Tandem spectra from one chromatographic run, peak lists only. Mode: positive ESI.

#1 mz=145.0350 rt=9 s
56.9652,4.8|62.9293,2.6|84.9597,100.0|85.9632,2.0|86.9557,1.3|97.0075,5.0|99.0439,2.3|100.1121,1.8|102.9701,32.8|118.9671,1.4|120.9807,22.2|121.9660,15.9|122.0191,60.7|125.9862,1.0|135.0079,1.4|138.9910,3.0

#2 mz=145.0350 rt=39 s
56.9652,4.9|62.9294,3.8|84.9597,100.0|85.9631,1.7|97.0076,6.5|98.0600,1.1|99.0439,1.8|100.1117,1.4|102.9702,31.3|103.9555,1.4|118.9673,1.0|120.9807,21.9|121.9661,21.3|122.0191,73.0|123.0232,1.0|135.0074,1.9|138.9909,3.5|145.0352,1.8

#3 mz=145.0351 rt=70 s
56.9652,4.6|62.9294,2.9|71.0494,1.0|84.9597,100.0|85.9630,2.3|97.0076,6.1|99.0440,1.8|102.9702,33.1|103.9557,1.3|120.9807,23.1|121.9660,15.1|122.0191,67.2|135.0074,1.5|138.9912,2.7|145.0349,1.8

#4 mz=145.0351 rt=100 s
56.9653,4.5|62.9294,2.5|84.9598,100.0|85.9632,3.1|97.0076,6.1|99.0441,2.1|102.9702,30.7|103.9557,1.6|104.0086,1.2|120.9808,23.5|121.9661,14.7|122.0192,72.1|123.0220,1.1|135.0075,1.2|138.9915,2.9|145.0354,1.6

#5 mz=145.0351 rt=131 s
56.9651,4.6|62.9295,3.1|84.9597,100.0|85.9629,2.4|97.0075,6.6|99.0441,1.4|102.9702,33.5|103.9735,1.2|104.0084,1.3|118.9670,1.2|120.9807,23.2|121.9660,15.1|122.0191,73.6|125.9862,1.7|135.0077,2.2|138.9913,3.2|145.0354,1.4

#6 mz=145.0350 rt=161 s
56.9652,4.7|62.9293,2.6|84.9597,100.0|85.9632,2.0|97.0075,7.0|99.0439,2.1|102.9701,34.9|103.9555,1.2|118.9673,1.4|120.9807,23.1|121.9660,14.0|122.0191,71.3|123.0224,1.2|125.9863,1.3|135.0078,1.6|138.9914,3.8|145.0356,1.1

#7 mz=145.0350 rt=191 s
56.9652,4.6|62.9294,4.9|78.9971,1.4|81.0146,1.3|84.9597,100.0|85.9631,2.5|97.0076,8.8|102.9702,32.9|103.9556,1.9|104.0086,1.4|120.9807,25.0|121.9660,28.7|122.0191,90.3|123.0227,1.6|125.9863,1.7|135.0075,1.8|138.9914,3.4|145.0356,1.6

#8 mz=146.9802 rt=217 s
64.9275,18.9|81.0335,2.8|84.9598,18.1|86.9558,4.1|88.9527,21.7|97.0077,17.7|102.9705,3.9|105.9540,5.7|106.9632,3.4|119.0604,3.3|120.0556,3.7|122.0195,11.7|123.0230,2.8|123.9643,100.0|124.0148,62.9|124.9751,2.8|128.0188,2.8|130.0079,3.1|142.0255,4.8|143.9967,2.7

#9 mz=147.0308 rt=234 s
57.0179,2.4|59.8881,2.3|64.9276,15.4|84.9598,23.6|88.9527,21.5|94.0521,3.0|97.0077,19.4|102.9702,4.2|105.9538,5.7|106.9631,4.2|120.0240,3.7|120.9807,3.4|122.0192,11.1|123.0226,3.5|123.9642,100.0|124.0148,66.1|129.0538,3.9|139.0771,3.4|142.0257,16.7

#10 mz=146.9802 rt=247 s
52.9435,2.6|64.9276,15.9|81.0336,5.0|83.0492,2.9|84.9599,18.5|88.9526,17.1|90.9029,3.6|97.0076,16.1|100.0751,3.4|102.9704,4.0|105.9539,7.0|106.9632,3.1|122.0193,16.7|123.0229,5.0|123.9643,100.0|124.0149,70.8|124.9741,3.7|128.0695,3.5|130.0091,2.7|142.0254,14.5

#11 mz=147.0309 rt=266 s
64.9277,18.2|84.9597,20.2|88.9527,21.9|92.0179,4.2|97.0076,6.9|105.9540,3.6|106.9630,3.9|120.0555,3.8|120.9805,4.4|122.0190,5.7|123.0229,4.5|123.9644,100.0|124.0150,71.4|142.0262,11.4|147.0311,3.7

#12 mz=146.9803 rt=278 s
62.0199,2.2|64.9276,15.6|83.0129,4.2|84.9597,19.2|88.9528,10.7|92.0181,4.2|97.0075,10.7|102.9703,11.9|105.9534,4.0|106.9627,3.9|118.0649,3.9|120.0563,3.8|120.9808,3.6|122.0190,11.2|123.0228,3.4|123.9644,100.0|124.0150,72.1|142.0259,11.4|146.9802,3.4

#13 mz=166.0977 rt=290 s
56.9652,1.6|84.9598,100.0|102.9703,30.9|120.9808,20.7|124.0869,1.2|125.9862,2.8|138.9914,3.2|142.9669,1.4|143.9968,7.4

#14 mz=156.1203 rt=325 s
53.9396,4.1|56.9652,13.5|58.0657,4.8|72.9374,6.4|74.9312,5.0|74.9378,7.5|77.0419,15.8|90.9476,2.3|93.0366,8.3|97.9914,4.6|105.0730,100.0|113.9640,4.7|115.9640,25.7|116.0020,2.3|121.0679,2.4|123.0838,2.5|126.9552,7.7|131.9743,4.4|133.1041,23.7|133.9500,4.2|133.9748,11.3|144.9662,6.2

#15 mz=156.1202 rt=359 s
53.9395,3.6|56.9652,3.0|58.0656,2.5|72.9374,4.0|74.9377,4.7|77.0419,11.7|87.0623,3.8|90.9477,2.7|92.9480,3.1|93.0365,6.3|105.0730,100.0|113.9636,4.7|115.9640,17.8|121.0680,5.5|123.0836,3.1|126.9550,3.7|128.0886,2.6|132.9764,2.4|133.1042,23.0|133.9745,9.3|144.9661,2.8|151.9607,2.6

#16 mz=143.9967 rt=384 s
56.9652,14.3|59.0607,1.4|62.9294,5.2|70.0127,10.0|79.0180,100.0|80.0160,1.9|81.0144,2.8|84.9597,18.8|85.0399,1.5|88.0231,87.2|89.0206,1.2|90.0194,1.5|91.0278,1.6|97.0284,4.9|100.1119,1.2|102.9701,5.4|103.9555,2.4|116.9717,1.3|120.0234,1.3|120.9807,4.1|121.9660,32.3|122.0191,9.3

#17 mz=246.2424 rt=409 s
106.9480,5.6|124.0870,35.9|128.9506,8.9|146.9611,8.8|176.9715,50.7|194.9830,18.2|204.9671,11.5|240.9104,5.5|246.2428,100.0

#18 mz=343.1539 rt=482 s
82.0653,2.6|86.0966,5.9|96.0808,2.6|105.0335,81.1|106.0370,2.9|124.9997,4.1|135.1789,3.2|163.0754,100.0|164.0785,4.3|184.0734,40.7|262.2544,9.7|264.2688,4.5|308.6642,2.8

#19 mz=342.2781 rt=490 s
78.9382,5.4|96.1300,5.5|105.0335,35.4|124.9997,6.4|163.0755,36.2|184.0731,100.0|262.2524,34.3

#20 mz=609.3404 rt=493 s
104.1071,35.5|142.1383,3.5|184.0736,43.8|243.1326,3.8|318.0965,4.3|353.2158,4.3|420.3632,4.3|527.6810,4.3|535.8655,5.2|609.3414,100.0

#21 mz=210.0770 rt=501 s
69.0669,5.0|80.9481,8.5|84.9553,6.2|84.9596,48.3|86.9557,8.6|102.9702,12.3|117.9594,42.3|119.9574,11.6|135.9701,13.5|143.9963,14.7|144.9995,8.0|150.0658,6.9|151.0387,7.2|173.0552,7.2|175.0705,6.7|210.0778,100.0

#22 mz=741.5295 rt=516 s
53.9009,2.7|86.0964,35.8|91.9259,4.8|91.9308,4.1|104.1066,3.8|121.8510,3.2|124.9994,4.3|146.9816,5.9|162.9554,15.4|184.0732,100.0|267.0340,3.2|286.1256,3.1|452.4338,3.5|682.4630,5.7

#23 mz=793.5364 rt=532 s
60.0813,1.5|67.0547,1.2|71.0733,1.3|86.0965,29.4|95.0856,1.2|104.1068,4.6|124.9997,4.5|146.9817,20.2|184.0733,100.0|185.0768,5.2|186.0788,1.5|542.4913,13.2|543.4943,4.7|666.4822,10.3|725.5521,5.9|726.5581,1.7

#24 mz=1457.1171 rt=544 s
60.0272,1.3|60.0813,1.6|86.0964,23.0|87.9268,1.5|90.0697,1.7|146.9818,17.6|184.0734,100.0|188.7748,1.5|213.9276,1.6|542.4935,9.7|543.4955,2.1|666.4814,2.3|725.5585,2.7

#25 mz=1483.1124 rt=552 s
71.0730,3.4|81.0697,3.5|83.9157,2.9|86.0964,55.1|95.0854,3.7|146.9818,65.7|164.0892,2.8|184.0733,100.0|185.0779,4.3|198.0888,5.4|280.2654,4.0|359.7205,3.1|542.4915,40.3|543.4935,7.0|597.4860,3.4|619.6763,3.1|666.4840,24.3|721.4871,4.2|725.5452,20.3|771.1930,3.4|780.5444,5.8|802.9739,3.7

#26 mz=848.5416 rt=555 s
86.0965,34.0|97.0278,4.1|146.9816,41.5|184.0733,100.0|362.9858,5.4|378.8934,4.8|575.5006,7.2|597.4884,10.4|721.4836,5.1|780.5493,8.0

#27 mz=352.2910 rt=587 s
57.0702,5.0|86.0966,20.4|91.9259,4.9|104.1067,3.5|125.0004,4.5|151.1205,4.0|184.0734,100.0|264.2682,37.3|265.2709,4.2|333.2927,4.3

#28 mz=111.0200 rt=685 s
51.0099,7.6|70.0655,16.9|88.0043,100.0|89.0017,12.5|97.0094,99.4|98.0076,12.1

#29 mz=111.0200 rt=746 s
70.0655,78.6|88.0044,100.0|97.0095,97.6

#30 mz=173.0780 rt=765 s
52.0687,1.7|110.1123,2.1|173.0786,100.0

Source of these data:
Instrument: Q Exactive
Method: Luna 1.6 um C18 Polar
Run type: blank
Project: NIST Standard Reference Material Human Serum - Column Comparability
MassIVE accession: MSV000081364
